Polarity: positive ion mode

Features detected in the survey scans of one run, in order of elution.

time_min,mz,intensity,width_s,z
5.30,713.220,2.9e1,5,-
5.30,441.166,2.9e1,5,-
5.30,999.226,2.1e1,3,-
5.31,590.077,2.2e1,4,-
5.32,565.162,3.7e1,5,-
5.34,507.111,3.5e1,4,-
5.34,948.784,2.3e1,5,-
5.34,351.071,7.3e1,4,-
5.34,467.149,4.2e1,3,-
5.35,948.108,2.5e1,2,1
5.36,149.132,4.5e1,2,-
5.36,113.962,3.5e1,4,-
5.38,731.190,2.3e1,3,-
5.39,837.994,2.5e1,3,-
5.40,835.262,9.6e1,3,-
5.40,837.269,3.4e1,3,-
5.40,141.958,3.2e1,13,-
5.40,667.175,2.4e1,4,-
5.42,520.225,8.0e1,10,1
5.42,867.268,2.9e1,4,1
5.43,449.104,2.6e1,3,-
5.44,775.209,6.6e1,4,-
5.47,771.228,4.9e1,6,-
5.47,685.163,3.2e1,4,-
5.47,283.152,2.7e1,3,-
5.47,772.217,2.7e1,9,-
5.47,186.953,2.6e1,5,-
5.47,743.222,2.4e1,4,-
5.50,441.204,3.1e1,3,-
5.51,834.231,5.0e1,3,-
5.52,963.265,6.6e1,2,-
5.52,332.090,2.3e1,3,-
5.53,771.205,6.4e1,3,-
5.53,790.142,3.3e1,3,-
5.53,653.184,2.5e1,4,-
5.54,671.193,8.0e1,3,-
5.54,711.185,7.4e1,5,-
5.54,649.265,4.1e1,3,-
5.55,211.130,2.4e1,2,-
5.55,285.166,2.2e1,7,-
